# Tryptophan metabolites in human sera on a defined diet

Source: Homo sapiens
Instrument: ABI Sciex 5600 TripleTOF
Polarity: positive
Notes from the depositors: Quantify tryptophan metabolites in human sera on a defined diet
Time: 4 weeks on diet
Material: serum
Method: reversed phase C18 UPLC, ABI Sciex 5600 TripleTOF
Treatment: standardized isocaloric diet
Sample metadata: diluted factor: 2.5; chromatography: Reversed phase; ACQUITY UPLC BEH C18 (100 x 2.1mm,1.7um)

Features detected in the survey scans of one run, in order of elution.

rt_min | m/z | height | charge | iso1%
6.63 | 243.913 | 1.4e2 | - | -
6.63 | 195.087 | 7.0e1 | - | -
6.63 | 141.084 | 6.9e1 | - | -
6.67 | 238.138 | 1.2e2 | - | -
6.71 | 181.952 | 1.0e2 | - | -
6.75 | 241.171 | 1.1e3 | - | -
6.75 | 300.184 | 1.0e3 | - | -
6.75 | 179.089 | 5.4e2 | - | -
6.75 | 137.073 | 4.8e2 | - | -
6.75 | 146.074 | 3.8e2 | - | -
6.75 | 109.110 | 2.5e2 | - | -
6.75 | 111.054 | 1.4e2 | - | -
6.75 | 109.075 | 1.3e2 | - | -
6.75 | 353.364 | 1.3e2 | - | -
6.75 | 184.123 | 1.3e2 | - | -
6.75 | 160.113 | 1.0e2 | - | -
6.75 | 138.001 | 8.8e1 | - | -
6.75 | 139.051 | 7.3e1 | - | -
6.75 | 297.166 | 6.9e1 | - | -
6.79 | 223.120 | 9.5e2 | - | -
6.79 | 227.049 | 8.8e2 | - | -
6.79 | 175.053 | 8.5e2 | - | -
6.79 | 260.065 | 7.9e2 | - | -
6.79 | 347.248 | 7.1e2 | - | -
6.79 | 140.013 | 4.8e2 | - | -
6.79 | 154.043 | 4.3e2 | - | -
6.79 | 181.105 | 4.2e2 | - | -
6.79 | 152.031 | 3.7e2 | - | -
6.79 | 188.070 | 3.7e2 | - | -
6.79 | 325.263 | 3.3e2 | - | -
6.79 | 199.052 | 3.0e2 | - | -
6.79 | 215.048 | 2.5e2 | - | -
6.79 | 327.121 | 2.4e2 | - | -
6.79 | 225.136 | 2.3e2 | - | -
6.79 | 151.044 | 2.1e2 | - | -
6.79 | 288.253 | 2.0e2 | - | -
6.79 | 191.960 | 1.5e2 | - | -
6.79 | 199.120 | 1.3e2 | - | -
6.79 | 207.124 | 1.3e2 | - | -
6.79 | 253.210 | 1.2e2 | - | -
6.79 | 135.093 | 1.0e2 | - | -
6.79 | 113.069 | 9.6e1 | - | -
6.79 | 158.098 | 9.5e1 | - | -
6.79 | 185.138 | 9.4e1 | - | -
6.79 | 138.997 | 8.6e1 | - | -
6.82 | 391.334 | 3.9e2 | - | -
6.82 | 208.155 | 3.5e2 | - | -
6.82 | 169.141 | 2.8e2 | - | -
6.82 | 187.080 | 1.8e2 | - | -
6.82 | 125.976 | 1.6e2 | - | -
6.82 | 225.284 | 1.4e2 | - | -
6.82 | 239.155 | 1.4e2 | - | -
6.82 | 213.133 | 1.2e2 | - | -
6.82 | 163.129 | 1.2e2 | - | -
6.82 | 270.314 | 1.2e2 | - | -
6.82 | 133.114 | 1.1e2 | - | -
6.82 | 192.968 | 1.0e2 | - | -
6.82 | 111.977 | 8.4e1 | - | -
6.82 | 201.032 | 7.8e1 | - | -
6.86 | 155.123 | 4.2e2 | - | -
6.86 | 139.125 | 2.4e2 | - | -
6.86 | 137.109 | 2.2e2 | - | -
6.86 | 55.010 | 1.7e2 | - | -
6.86 | 119.096 | 1.6e2 | - | -
6.86 | 195.123 | 1.4e2 | - | -
6.86 | 197.142 | 1.1e2 | - | -
6.86 | 243.150 | 8.1e1 | - | -
6.90 | 121.113 | 3.3e2 | - | -
6.90 | 167.123 | 3.1e2 | - | -
6.90 | 267.152 | 2.9e2 | - | -
6.90 | 212.906 | 1.5e2 | - | -
6.90 | 100.942 | 1.4e2 | - | -
6.98 | 197.101 | 3.2e2 | - | -
6.98 | 251.216 | 3.2e2 | - | -
6.98 | 213.136 | 2.7e2 | - | -
6.98 | 116.983 | 1.7e2 | - | -
6.98 | 253.136 | 1.6e2 | - | -
6.98 | 305.194 | 1.6e2 | - | -
6.98 | 162.014 | 1.5e2 | - | -
6.98 | 138.993 | 1.4e2 | - | -
6.98 | 215.996 | 1.4e2 | - | -
6.98 | 223.089 | 1.4e2 | - | -
6.98 | 217.885 | 1.4e2 | - | -
6.98 | 253.175 | 1.2e2 | - | -
6.98 | 371.362 | 1.2e2 | - | -
6.98 | 239.264 | 1.0e2 | - | -
6.98 | 111.091 | 9.7e1 | - | -
6.98 | 104.080 | 9.6e1 | - | -
6.98 | 132.114 | 9.2e1 | - | -
6.98 | 129.984 | 8.9e1 | - | -
6.98 | 218.890 | 8.3e1 | - | -
6.98 | 223.931 | 8.1e1 | - | -
6.98 | 139.054 | 7.5e1 | - | -
6.98 | 151.938 | 7.4e1 | - | -
6.98 | 176.993 | 7.2e1 | - | -
7.02 | 310.241 | 4.3e2 | - | -
7.02 | 193.105 | 2.0e2 | - | -
7.05 | 271.296 | 1.1e2 | - | -
7.05 | 268.187 | 7.4e1 | - | -
7.09 | 149.060 | 1.5e2 | - | -
7.09 | 218.952 | 6.9e1 | - | -
7.09 | 115.100 | 6.8e1 | - | -
7.13 | 153.143 | 7.0e2 | - | -
7.13 | 203.076 | 1.7e2 | - | -
7.13 | 249.138 | 1.5e2 | - | -
7.13 | 154.104 | 9.7e1 | - | -
7.13 | 235.121 | 9.6e1 | - | -
7.13 | 246.890 | 9.2e1 | - | -
7.13 | 211.118 | 7.9e1 | - | -
7.13 | 196.933 | 7.0e1 | - | -
7.17 | 229.168 | 2.9e2 | - | -
7.17 | 235.020 | 2.8e2 | - | -
7.17 | 391.281 | 2.6e2 | - | -
7.17 | 149.108 | 2.3e2 | - | -
7.17 | 193.987 | 2.0e2 | - | -
7.17 | 167.124 | 1.8e2 | - | -
7.17 | 221.986 | 1.7e2 | - | -
7.17 | 107.960 | 1.7e2 | - | -
7.17 | 201.135 | 1.0e2 | - | -
7.17 | 261.160 | 9.9e1 | - | -
7.17 | 75.951 | 6.9e1 | - | -
7.17 | 241.912 | 6.8e1 | - | -
7.21 | 301.156 | 4.5e2 | - | -
7.21 | 223.120 | 2.3e2 | - | -
7.21 | 191.047 | 1.1e2 | - | -
7.21 | 217.184 | 1.0e2 | - | -
7.21 | 154.980 | 9.8e1 | - | -
7.21 | 279.156 | 8.9e1 | - | -
7.21 | 197.106 | 8.3e1 | - | -
7.21 | 152.085 | 8.3e1 | - | -
7.21 | 185.004 | 7.3e1 | - | -
7.21 | 155.086 | 6.9e1 | - | -
7.25 | 132.057 | 1.0e3 | - | -
7.25 | 233.004 | 9.2e2 | - | -
7.25 | 189.008 | 1.6e2 | - | -
7.28 | 146.074 | 1.1e2 | - | -
7.28 | 143.045 | 7.0e1 | - | -
7.36 | 185.136 | 7.0e2 | - | -
7.36 | 126.972 | 2.4e2 | - | -
7.36 | 219.162 | 1.9e2 | - | -
7.36 | 163.092 | 1.5e2 | - | -
7.36 | 212.905 | 1.2e2 | - | -
7.36 | 166.105 | 7.4e1 | - | -
7.40 | 253.173 | 9.8e2 | - | -
7.40 | 269.169 | 5.4e2 | - | -
7.44 | 273.201 | 7.5e2 | - | -
7.44 | 109.111 | 6.3e2 | - | -
7.44 | 107.095 | 6.2e2 | - | -
7.44 | 155.122 | 5.6e2 | 1 | 18
7.44 | 135.093 | 4.8e2 | - | -
7.44 | 137.109 | 2.5e2 | - | -
7.44 | 295.247 | 9.5e1 | - | -
7.48 | 151.090 | 7.1e2 | - | -
7.48 | 123.092 | 6.9e2 | - | -
7.48 | 139.125 | 5.4e2 | - | -
7.48 | 153.106 | 4.9e2 | - | -
7.48 | 111.090 | 3.5e2 | - | -
7.48 | 167.088 | 3.4e2 | - | -
7.48 | 139.019 | 3.2e2 | - | -
7.48 | 139.089 | 2.4e2 | - | -
7.48 | 93.077 | 1.8e2 | - | -
7.48 | 230.127 | 1.8e2 | - | -
7.48 | 157.139 | 1.5e2 | - | -
7.48 | 121.077 | 1.2e2 | - | -
7.48 | 251.157 | 1.2e2 | - | -
7.48 | 127.123 | 8.4e1 | - | -
7.51 | 299.182 | 1.1e3 | - | -
7.51 | 197.139 | 9.9e2 | 1 | 21
7.51 | 332.097 | 7.8e2 | - | -
7.51 | 362.148 | 7.3e2 | - | -
7.51 | 271.121 | 7.0e2 | - | -
7.51 | 278.229 | 6.3e2 | - | -
7.51 | 277.136 | 4.0e2 | - | -
7.51 | 291.089 | 2.3e2 | - | -
7.51 | 218.134 | 1.6e2 | - | -
7.51 | 187.079 | 1.5e2 | - | -
7.51 | 282.200 | 1.4e2 | - | -
7.51 | 221.142 | 1.3e2 | - | -
7.51 | 405.261 | 1.2e2 | - | -
7.51 | 160.980 | 1.1e2 | - | -
7.51 | 129.104 | 1.0e2 | - | -
7.51 | 222.138 | 9.6e1 | - | -
7.51 | 83.946 | 7.6e1 | - | -
7.51 | 137.073 | 6.9e1 | - | -
7.55 | 101.068 | 9.8e2 | - | -
7.55 | 111.054 | 8.6e2 | - | -
7.55 | 83.055 | 4.9e2 | - | -
7.55 | 435.313 | 4.0e2 | - | -
7.55 | 179.126 | 3.0e2 | - | -
7.55 | 351.269 | 2.6e2 | - | -
7.55 | 311.270 | 2.4e2 | - | -
7.55 | 268.185 | 2.2e2 | - | -
7.55 | 293.172 | 1.6e2 | - | -
7.55 | 68.998 | 7.1e1 | - | -
7.63 | 139.125 | 5.8e2 | - | -
7.63 | 133.114 | 3.2e2 | - | -
7.63 | 413.325 | 2.7e2 | - | -
7.63 | 123.128 | 2.7e2 | - | -
7.63 | 236.195 | 2.6e2 | - | -
7.63 | 225.283 | 1.4e2 | - | -
7.67 | 123.092 | 1.0e3 | - | -
7.67 | 151.091 | 8.4e2 | - | -
7.67 | 211.157 | 8.0e2 | - | -
7.67 | 259.185 | 7.3e2 | - | -
7.67 | 141.105 | 7.3e2 | - | -
7.67 | 301.182 | 5.7e2 | - | -
7.67 | 151.127 | 3.7e2 | - | -
7.67 | 165.084 | 3.5e2 | - | -
7.67 | 241.170 | 3.5e2 | - | -
7.67 | 201.135 | 3.4e2 | - | -
7.67 | 95.093 | 3.3e2 | - | -
7.67 | 171.013 | 3.1e2 | - | -
7.67 | 239.157 | 2.8e2 | - | -
7.67 | 81.076 | 2.7e2 | - | -
7.67 | 128.982 | 2.4e2 | - | -
7.67 | 199.155 | 2.3e2 | - | -
7.67 | 330.182 | 2.3e2 | - | -
7.67 | 285.099 | 2.2e2 | - | -
7.67 | 105.079 | 2.1e2 | - | -
7.67 | 297.170 | 1.9e2 | - | -
7.67 | 235.120 | 1.9e2 | - | -
7.67 | 85.071 | 1.9e2 | - | -
7.67 | 341.203 | 1.6e2 | - | -
7.67 | 225.986 | 1.5e2 | - | -
7.67 | 113.114 | 1.5e2 | - | -
7.67 | 268.135 | 1.4e2 | - | -
7.67 | 144.996 | 1.3e2 | - | -
7.67 | 258.129 | 1.2e2 | - | -
7.67 | 253.210 | 1.0e2 | - | -
7.67 | 118.133 | 1.0e2 | - | -
7.67 | 163.957 | 9.6e1 | - | -
7.67 | 355.114 | 9.4e1 | - | -
7.67 | 128.082 | 8.6e1 | - | -
7.71 | 155.122 | 1.0e3 | - | -
7.71 | 257.166 | 5.1e2 | - | -
7.71 | 391.335 | 4.8e2 | - | -
7.71 | 137.109 | 3.6e2 | - | -
7.71 | 245.143 | 3.5e2 | - | -
7.71 | 223.157 | 3.0e2 | - | -
7.71 | 69.998 | 2.9e2 | - | -
7.71 | 124.098 | 2.6e2 | - | -
7.71 | 339.280 | 2.3e2 | - | -
7.71 | 91.061 | 2.0e2 | - | -
7.71 | 163.092 | 1.8e2 | - | -
7.71 | 56.053 | 1.7e2 | - | -
7.71 | 70.996 | 1.5e2 | - | -
7.71 | 113.045 | 9.4e1 | - | -
7.71 | 224.160 | 8.5e1 | - | -
7.74 | 124.976 | 9.4e2 | - | -
7.74 | 361.265 | 8.6e2 | - | -
7.74 | 115.974 | 7.5e2 | - | -
7.74 | 122.108 | 7.2e2 | - | -
7.74 | 195.934 | 6.3e2 | - | -
7.74 | 219.199 | 4.8e2 | - | -
7.74 | 190.953 | 4.6e2 | - | -
7.74 | 100.965 | 4.6e2 | - | -
7.74 | 118.097 | 4.4e2 | - | -
7.74 | 220.137 | 4.3e2 | - | -
7.74 | 143.973 | 4.2e2 | - | -
7.74 | 241.281 | 3.9e2 | - | -
7.74 | 205.109 | 3.8e2 | - | -
7.74 | 300.254 | 3.7e2 | - | -
7.74 | 239.116 | 3.6e2 | - | -
7.74 | 141.002 | 3.6e2 | - | -
7.74 | 258.918 | 3.4e2 | - | -
7.74 | 159.980 | 3.4e2 | - | -
7.74 | 194.138 | 3.3e2 | - | -
7.74 | 353.361 | 3.3e2 | - | -
7.74 | 255.153 | 2.7e2 | - | -
7.74 | 302.181 | 2.6e2 | - | -
7.74 | 279.127 | 2.5e2 | - | -
7.74 | 217.882 | 2.2e2 | - | -
7.74 | 271.296 | 2.2e2 | - | -
7.74 | 182.982 | 2.0e2 | - | -
7.74 | 145.065 | 2.0e2 | - | -
7.74 | 131.980 | 2.0e2 | - | -
7.74 | 185.111 | 1.9e2 | - | -
7.74 | 393.344 | 1.7e2 | - | -
7.74 | 223.932 | 1.7e2 | - | -
7.74 | 237.174 | 1.5e2 | - | -
7.74 | 184.904 | 1.5e2 | - | -
7.74 | 265.174 | 1.5e2 | - | -
7.74 | 181.106 | 1.5e2 | - | -
7.74 | 223.090 | 1.5e2 | - | -
7.74 | 150.042 | 1.5e2 | - | -
7.74 | 207.123 | 1.4e2 | - | -
7.74 | 103.965 | 1.4e2 | - | -
7.74 | 115.950 | 1.3e2 | - | -
7.74 | 177.074 | 1.3e2 | - | -
7.74 | 262.888 | 1.2e2 | - | -
7.74 | 115.097 | 1.2e2 | - | -
7.74 | 100.084 | 1.2e2 | - | -
7.74 | 118.947 | 1.2e2 | - | -
7.74 | 143.948 | 1.1e2 | - | -
7.74 | 99.052 | 1.1e2 | - | -
7.74 | 86.103 | 6.9e1 | - | -
7.78 | 71.934 | 3.3e2 | - | -
7.78 | 183.098 | 3.2e2 | - | -
7.78 | 84.003 | 2.3e2 | - | -
7.78 | 205.082 | 2.1e2 | - | -
7.78 | 98.992 | 1.6e2 | - | -
7.78 | 359.250 | 1.4e2 | - | -
7.78 | 84.051 | 1.3e2 | - | -
7.78 | 209.103 | 1.2e2 | - | -
7.78 | 172.010 | 9.9e1 | - | -
7.78 | 131.963 | 6.8e1 | - | -
7.82 | 479.347 | 5.7e2 | - | -
7.82 | 156.981 | 4.0e2 | - | -
7.82 | 94.973 | 3.5e2 | - | -
7.82 | 157.983 | 3.1e2 | - | -
7.82 | 97.962 | 2.9e2 | - | -
7.82 | 279.192 | 2.8e2 | - | -
7.82 | 220.206 | 2.4e2 | - | -
7.82 | 110.970 | 2.3e2 | - | -
7.82 | 371.361 | 2.2e2 | - | -
7.82 | 167.934 | 2.1e2 | - | -
7.82 | 221.106 | 1.9e2 | - | -
7.82 | 155.018 | 1.7e2 | - | -
7.82 | 130.098 | 1.5e2 | - | -
7.82 | 349.229 | 1.4e2 | - | -
7.82 | 113.072 | 1.1e2 | - | -
7.82 | 146.947 | 1.1e2 | - | -
7.82 | 100.941 | 1.0e2 | - | -
7.82 | 110.018 | 9.2e1 | - | -
7.82 | 141.997 | 6.8e1 | - | -
7.86 | 271.186 | 7.2e2 | - | -
7.86 | 53.016 | 3.9e2 | - | -
7.86 | 55.011 | 3.5e2 | - | -
7.86 | 253.174 | 3.3e2 | - | -
7.86 | 171.167 | 2.2e2 | - | -
7.86 | 172.152 | 1.9e2 | - | -
7.86 | 155.097 | 1.5e2 | - | -
7.86 | 275.922 | 1.3e2 | - | -
7.86 | 413.318 | 1.0e2 | - | -
7.86 | 207.161 | 8.3e1 | - | -
7.86 | 132.016 | 8.0e1 | - | -
7.86 | 74.065 | 7.0e1 | - | -
7.90 | 311.186 | 8.8e2 | - | -
7.90 | 166.104 | 6.9e2 | - | -
7.90 | 197.137 | 5.0e2 | - | -
7.90 | 121.112 | 3.6e2 | - | -
7.90 | 279.154 | 2.9e2 | - | -
7.90 | 235.123 | 2.7e2 | - | -
7.90 | 371.148 | 2.6e2 | - | -
7.90 | 142.980 | 2.5e2 | - | -
7.90 | 149.109 | 2.1e2 | - | -
7.90 | 111.971 | 1.9e2 | - | -
7.90 | 351.347 | 1.9e2 | - | -
7.90 | 234.118 | 1.8e2 | - | -
7.90 | 120.090 | 1.6e2 | - | -
7.90 | 183.123 | 1.6e2 | - | -
7.90 | 158.137 | 1.6e2 | - | -
7.90 | 297.207 | 1.6e2 | - | -
7.90 | 129.081 | 1.6e2 | - | -
7.90 | 126.067 | 1.4e2 | - | -
7.90 | 165.145 | 1.3e2 | - | -
7.90 | 355.152 | 1.3e2 | - | -
7.90 | 154.105 | 1.3e2 | - | -
7.90 | 191.956 | 1.3e2 | - | -
7.90 | 132.976 | 1.2e2 | - | -
7.90 | 135.093 | 1.2e2 | - | -
7.90 | 161.113 | 1.2e2 | - | -
7.90 | 134.083 | 1.2e2 | - | -
7.90 | 367.345 | 1.2e2 | - | -
7.90 | 138.000 | 1.1e2 | - | -
7.90 | 270.311 | 1.0e2 | - | -
7.90 | 218.048 | 8.6e1 | - | -
7.90 | 154.982 | 8.3e1 | - | -
7.90 | 198.138 | 8.2e1 | - | -
7.90 | 104.080 | 7.6e1 | - | -
7.90 | 158.170 | 6.8e1 | - | -
7.94 | 80.055 | 5.6e2 | - | -
7.94 | 235.196 | 1.8e2 | - | -
7.94 | 392.337 | 1.6e2 | - | -
7.94 | 303.922 | 1.4e2 | - | -
7.94 | 87.949 | 1.3e2 | - | -
7.94 | 358.246 | 1.2e2 | - | -
7.94 | 336.171 | 1.1e2 | - | -
7.94 | 171.099 | 1.1e2 | - | -
7.94 | 255.261 | 9.1e1 | - | -
7.94 | 79.005 | 7.8e1 | - | -
7.94 | 135.058 | 7.1e1 | - | -
7.94 | 83.946 | 7.0e1 | - | -
8.01 | 259.186 | 1.1e3 | - | -
8.01 | 229.169 | 2.5e2 | - | -
8.01 | 241.130 | 1.6e2 | - | -
8.01 | 181.952 | 8.3e1 | - | -
8.01 | 219.923 | 7.5e1 | - | -
8.05 | 233.105 | 4.7e2 | - | -
8.05 | 211.158 | 2.7e2 | - | -
8.05 | 243.913 | 1.7e2 | - | -
8.05 | 265.135 | 1.0e2 | - | -
8.09 | 109.111 | 6.3e2 | - | -
8.13 | 385.236 | 2.7e2 | - | -
8.13 | 191.092 | 1.7e2 | - | -
8.17 | 267.153 | 1.0e3 | 1 | 14
8.17 | 135.130 | 7.4e2 | - | -
8.17 | 227.154 | 7.3e2 | 1 | 16
8.17 | 181.142 | 4.1e2 | - | -
8.17 | 405.300 | 3.7e2 | - | -
